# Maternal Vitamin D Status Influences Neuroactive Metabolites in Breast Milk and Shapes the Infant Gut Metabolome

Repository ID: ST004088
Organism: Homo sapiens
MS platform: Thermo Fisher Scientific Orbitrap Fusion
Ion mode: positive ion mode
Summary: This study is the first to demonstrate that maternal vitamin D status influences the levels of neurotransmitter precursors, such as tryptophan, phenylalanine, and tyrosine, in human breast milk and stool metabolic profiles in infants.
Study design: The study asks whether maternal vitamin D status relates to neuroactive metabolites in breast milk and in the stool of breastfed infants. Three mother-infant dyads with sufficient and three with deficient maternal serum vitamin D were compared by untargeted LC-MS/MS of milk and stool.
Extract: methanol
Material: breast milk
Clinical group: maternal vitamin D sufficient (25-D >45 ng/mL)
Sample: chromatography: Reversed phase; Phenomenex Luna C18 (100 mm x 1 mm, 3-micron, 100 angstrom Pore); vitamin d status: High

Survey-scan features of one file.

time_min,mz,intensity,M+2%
2.84,404.345,1.6e4,-
2.84,454.619,1.5e4,-
2.84,133.050,1.4e4,-
2.84,151.042,1.3e4,-
2.85,443.048,1.0e5,-
2.85,219.123,1.8e4,-
2.85,446.119,1.8e4,-
2.85,157.086,2.1e4,-
2.85,241.107,1.2e4,-
2.86,277.180,7.1e4,-
2.86,118.943,5.8e4,-
2.86,372.303,2.3e4,-
2.86,299.062,1.6e4,-
2.86,447.116,1.5e4,-
2.86,146.938,1.4e4,-
2.87,637.226,2.0e4,-
2.87,363.238,1.5e4,-
2.87,229.216,1.5e4,-
2.87,451.290,1.4e4,-
2.87,366.139,1.4e4,-
2.87,443.112,1.4e4,-
2.87,201.185,1.4e4,-
2.87,371.355,1.3e4,-
2.87,197.081,1.3e4,-
2.88,327.128,1.2e4,-
2.89,181.069,2.6e4,-
2.89,371.263,2.4e4,-
2.89,371.226,1.7e4,-
2.89,371.278,1.3e4,-
2.90,636.223,9.8e4,-
2.90,269.284,3.5e4,-
2.90,257.247,2.4e4,-
2.90,610.225,2.3e4,-
2.90,288.966,2.2e4,-
2.90,166.072,1.8e4,-
2.90,169.052,1.5e4,-
2.90,135.080,1.3e4,-
2.90,588.658,1.2e4,-
2.91,403.342,6.0e4,-
2.91,335.567,2.4e4,-
2.91,328.598,1.6e4,-
2.92,515.630,6.2e4,-
2.92,169.061,1.6e4,-
2.92,178.050,1.2e4,-
2.93,336.587,4.0e4,-
2.93,616.207,3.1e4,-
2.93,346.571,2.6e4,-
2.93,346.075,1.6e4,-
2.93,573.709,1.5e4,-
2.93,465.171,1.5e4,-
2.94,516.131,2.7e4,-
2.94,491.173,1.9e4,-
2.95,345.573,6.4e4,-
2.95,573.207,2.7e4,-
2.95,434.301,1.4e4,-
2.96,269.138,1.2e4,-
2.96,274.092,7.9e4,-
2.96,500.178,3.3e4,-
2.96,343.575,1.2e4,-
2.97,507.644,1.3e4,-
2.99,526.634,2.6e4,-
2.99,500.680,1.9e4,-
3.00,600.212,1.2e4,-
3.00,169.052,1.2e4,-
3.00,527.138,8.0e4,9
3.00,371.401,2.0e4,-
3.02,225.043,1.2e4,-
3.03,432.171,3.7e4,-
3.03,551.127,2.0e4,-
3.03,444.051,1.7e4,-
3.03,185.031,1.5e4,-
3.03,371.352,1.3e4,-
3.03,519.152,1.3e4,-
3.03,527.639,3.2e4,-
3.03,511.151,2.4e4,-
3.03,371.585,1.9e4,-
3.03,151.024,1.7e4,-
3.05,362.097,3.3e4,-
3.07,369.319,1.7e4,-
3.08,229.143,1.4e4,-
3.09,490.176,1.6e4,-
3.10,371.368,2.3e4,-
3.12,371.293,2.1e4,-
3.13,210.533,3.9e4,-
3.13,445.048,1.6e4,-
3.14,513.200,2.8e4,-
3.16,211.552,1.9e4,-
3.17,371.301,1.1e5,-
3.19,159.102,1.2e4,-
3.20,220.539,3.2e4,-
3.21,191.039,2.3e4,-
3.22,524.197,2.8e4,-
3.22,190.020,2.3e4,-
3.22,193.068,1.3e4,-
3.22,414.357,1.2e4,-
3.23,369.086,1.3e4,-
3.23,373.098,1.3e4,-
3.23,542.643,1.3e4,-
3.23,255.123,1.2e4,-
3.24,182.081,1.0e5,-
3.24,199.025,1.6e4,-
3.24,136.076,3.3e4,-
3.24,366.139,1.2e4,-
3.25,165.055,2.5e4,-
3.25,371.353,1.6e4,-
3.26,386.165,1.2e4,-
3.27,221.536,1.4e4,-
3.27,434.301,1.3e4,-
3.30,434.300,1.4e4,-
3.30,487.037,1.4e4,-
3.31,219.538,1.3e4,-
3.33,260.107,1.4e4,-
3.34,541.642,1.9e4,-
3.35,169.052,1.3e4,-
3.35,434.300,1.2e4,-
3.36,370.585,4.6e4,-
3.36,371.350,1.6e4,-
3.37,369.319,1.7e4,-
3.39,635.238,2.6e4,-
3.40,371.083,4.8e4,-
3.40,200.025,1.6e4,-
3.40,371.350,1.5e4,-
3.41,541.140,3.3e4,-
3.41,372.081,2.2e4,-
3.41,121.065,1.2e4,-
3.41,229.086,1.2e4,-
3.42,372.332,2.2e4,-
3.42,542.141,2.0e4,-
3.43,169.052,1.3e4,-
3.44,293.142,1.3e4,-
3.44,474.218,2.1e4,-
3.44,135.117,1.3e4,-
3.44,533.154,1.3e4,-
3.45,371.366,2.5e4,-
3.45,200.044,1.5e4,-
3.48,371.259,1.8e4,-
3.50,371.284,1.9e4,-
3.54,371.350,1.5e4,-
3.56,371.304,8.0e4,-
3.56,371.289,2.1e4,-
3.57,589.068,2.9e4,-
3.57,292.955,1.2e4,-
3.58,434.301,1.4e4,-
3.60,371.229,1.9e4,-
3.60,371.285,1.3e4,-
3.60,371.337,4.6e4,-
3.60,242.982,3.0e4,-
3.60,289.980,1.2e4,-
3.63,175.024,2.0e4,-
3.63,201.956,1.6e4,-
3.63,139.003,1.4e4,-
3.64,219.966,2.1e4,-
3.64,544.071,1.2e4,-
3.65,588.061,3.3e4,-
3.65,287.980,2.6e4,-
3.65,437.972,1.9e4,-
3.65,157.013,1.3e4,-
3.65,292.959,1.2e4,-
3.66,369.319,1.5e4,-
3.66,434.301,1.2e4,-
3.66,371.366,2.6e4,-
3.66,371.259,1.6e4,-
3.68,210.061,1.8e4,-
3.68,129.018,3.0e4,-
3.68,372.332,2.2e4,-
3.68,147.029,1.9e4,-
3.69,427.361,1.5e4,-
3.69,371.353,1.3e4,-
3.70,154.086,1.5e4,-
3.70,215.016,1.4e4,-
3.71,193.034,1.7e4,-
3.71,237.185,1.2e4,-
3.73,371.288,2.3e4,-
3.73,262.165,1.4e4,-
3.73,371.399,1.6e4,-
3.73,371.348,1.5e4,-
3.79,239.113,2.0e4,-
3.80,372.332,1.9e4,-
3.84,434.300,1.2e4,-
3.85,369.319,1.6e4,-
3.88,169.051,1.2e4,-
3.90,169.052,1.2e4,-
3.91,371.259,1.3e4,-
3.94,113.035,2.1e4,-
3.94,371.287,2.1e4,-
3.96,209.190,1.2e4,-
3.99,371.290,2.2e4,-
4.01,371.398,1.3e4,-
4.02,253.216,1.2e4,-
4.03,371.344,2.1e4,-
4.06,372.332,1.9e4,-
4.08,152.057,1.7e4,-
4.09,169.052,1.3e4,-
4.10,371.366,2.2e4,-
4.13,371.402,1.7e4,-
4.18,371.362,2.2e4,-
4.21,371.362,1.8e4,-
4.23,371.288,2.4e4,-
4.24,371.228,2.0e4,-
4.24,434.301,1.4e4,-
4.26,372.304,2.8e4,-
4.27,371.365,2.3e4,-
4.31,371.399,1.4e4,-
4.34,169.052,1.2e4,-
4.34,371.263,2.8e4,-
4.36,371.340,2.7e4,-
4.38,433.019,2.2e4,-
4.39,257.100,1.4e4,-
4.40,372.302,2.4e4,-
4.51,371.400,1.8e4,-
4.51,371.366,2.2e4,-
4.53,169.052,1.3e4,-
4.56,371.368,2.0e4,-
4.64,181.086,2.0e4,-
4.67,372.332,1.6e4,-
4.67,371.232,1.2e4,-
4.67,169.052,1.2e4,-
4.69,292.103,1.6e4,-
4.70,159.102,1.4e4,-
4.70,194.081,1.3e4,-
4.70,637.222,1.3e4,-
4.71,221.092,1.3e4,-
4.73,636.720,2.1e4,-
4.73,371.282,1.4e4,-
4.75,371.304,8.2e4,-
4.77,371.354,1.2e4,-
4.79,372.303,2.3e4,-
4.79,371.368,2.1e4,-
4.79,647.230,1.9e4,-
4.79,169.052,1.2e4,-
4.83,372.301,1.9e4,-
4.83,372.332,1.7e4,-
4.86,251.164,1.6e4,-
4.86,169.052,1.4e4,-
4.91,434.301,1.2e4,-
4.93,186.185,3.1e4,-
4.93,371.341,3.1e4,-
4.94,169.051,1.3e4,-
4.98,371.289,2.7e4,-
5.01,371.264,3.2e4,-
5.01,371.402,2.0e4,-
5.01,171.065,1.8e4,-
5.03,372.332,2.0e4,-
5.04,369.319,1.5e4,-
5.08,371.357,1.5e4,-
5.09,153.956,1.3e4,-
5.10,371.230,1.9e4,-
5.10,169.051,1.2e4,-
5.11,434.301,1.2e4,-
5.12,372.303,2.1e4,-
5.12,402.297,1.8e4,-
5.14,371.348,2.0e4,-
5.15,241.107,1.3e4,-
5.19,186.185,3.0e4,-
5.24,372.333,1.7e4,-
5.25,371.367,2.7e4,-
5.26,371.379,1.2e4,-
5.28,371.353,1.5e4,-
5.32,173.081,2.1e4,-
5.33,215.128,1.2e4,-
5.34,371.288,2.1e4,-
5.34,371.370,1.7e4,-
5.37,371.261,2.1e4,-
5.37,371.229,2.0e4,-
5.39,369.319,1.9e4,-
5.39,371.350,1.7e4,-
5.40,371.398,1.4e4,-
5.42,371.262,2.3e4,-
5.44,372.332,1.6e4,-
5.46,181.951,1.8e4,-
5.46,183.174,1.3e4,-
5.47,371.344,2.7e4,-
5.48,371.227,2.3e4,-
5.48,371.285,1.4e4,-
5.48,201.149,1.2e4,-
5.49,371.340,2.9e4,-
5.50,369.319,1.8e4,-
5.52,371.266,2.1e4,-
5.54,163.940,5.6e4,-
5.54,371.291,2.9e4,-
5.57,372.332,2.0e4,-
5.57,520.138,1.4e4,-
5.57,371.402,1.4e4,-
5.60,372.303,2.4e4,-
5.60,377.325,1.2e4,-
5.61,189.112,1.2e4,-
5.63,175.096,1.3e4,-
5.63,371.369,1.8e4,-
5.70,135.945,3.0e4,-
5.70,143.959,2.6e4,-
5.71,371.402,1.9e4,-
5.71,169.052,1.3e4,-
5.73,140.996,2.0e4,-
5.73,371.284,1.4e4,-
5.79,371.368,2.6e4,-
5.79,372.303,2.2e4,-
5.79,169.052,1.2e4,-
5.81,371.276,1.4e4,-
5.82,369.319,1.2e4,-
5.87,371.258,1.7e4,-
5.89,371.400,2.1e4,-
5.90,199.133,1.7e4,-
5.90,153.066,3.1e4,-
5.92,371.228,1.7e4,-
5.92,169.052,1.3e4,-
5.95,371.365,2.6e4,-
5.97,172.097,1.2e4,-
5.99,169.052,1.3e4,-
6.01,214.107,1.3e4,-
6.02,371.228,2.0e4,-
6.03,372.332,1.9e4,-
6.03,150.027,1.3e4,-
6.03,371.264,2.5e4,-
6.05,192.066,1.2e4,-
6.06,136.953,4.5e4,-
6.06,118.967,2.0e4,-
6.11,185.081,1.8e4,-
6.13,371.227,1.5e4,-
6.13,200.092,1.3e4,-
6.14,169.052,1.3e4,-
6.16,372.332,1.8e4,-
6.18,371.287,1.8e4,-
6.19,210.533,1.3e4,-
6.21,371.401,1.7e4,-
6.23,371.340,3.2e4,-
6.24,371.367,2.5e4,-
6.24,371.284,1.7e4,-
6.24,371.228,1.8e4,-
6.25,159.969,1.0e5,-
6.27,371.369,1.5e4,-
6.28,163.965,1.6e4,-
6.30,369.319,1.2e4,-
6.34,148.069,1.3e4,-
6.35,371.228,1.5e4,-
6.36,372.301,2.0e4,-
6.36,134.045,1.5e4,-
6.37,161.970,3.5e4,-
6.37,169.052,1.3e4,-
6.40,171.102,2.9e4,-
6.42,371.353,1.4e4,-
6.44,116.972,4.3e4,-
6.44,169.051,1.2e4,-
6.45,369.319,1.3e4,-
6.47,372.304,2.6e4,-
6.50,371.368,2.3e4,-
6.50,371.304,6.8e4,-
6.50,217.107,3.0e4,-
6.52,371.228,1.6e4,-
6.53,169.052,1.2e4,-
6.53,371.264,2.6e4,-
6.54,372.304,2.1e4,-
6.55,140.962,2.1e4,-
6.58,371.277,1.4e4,-
6.59,372.332,1.6e4,-
6.60,371.300,9.8e4,-
6.60,371.349,1.6e4,-
6.62,371.337,3.9e4,-
6.64,371.287,2.2e4,-
6.66,371.401,1.6e4,-
6.66,371.289,1.5e4,-
6.67,371.344,2.3e4,-
6.73,371.263,2.2e4,-
6.74,371.228,1.6e4,-
6.77,460.363,2.3e4,-
6.79,362.245,1.5e4,-
6.80,371.296,3.7e4,-
6.80,167.090,1.3e4,-
6.82,120.081,4.1e4,-
6.84,252.997,1.2e4,-
6.85,372.304,2.1e4,-
6.85,139.963,1.8e4,-
6.85,471.240,1.6e4,-
6.86,371.348,1.4e4,-
6.91,371.381,1.3e4,-
6.93,372.304,2.5e4,-
6.93,371.401,1.8e4,-
6.94,372.332,1.7e4,-
6.99,372.302,2.1e4,-
7.00,169.052,1.2e4,-
7.00,377.325,1.2e4,-
7.02,371.301,1.0e5,-
7.03,427.361,1.4e4,-
7.05,371.359,1.4e4,-
7.05,371.280,1.2e4,-
7.06,434.301,1.2e4,-
7.08,371.365,2.6e4,-
7.08,369.319,1.5e4,-
7.13,289.274,1.3e4,-
7.16,371.226,1.5e4,-
7.29,371.226,1.5e4,-
7.33,371.348,1.5e4,-
7.33,371.283,1.3e4,-
7.34,371.370,1.8e4,-
7.42,372.332,1.6e4,-
7.43,371.344,2.1e4,-
7.46,371.401,1.8e4,-
7.48,371.356,1.2e4,-
7.54,369.319,1.4e4,-
7.58,362.243,1.2e4,-
7.62,372.332,1.8e4,-
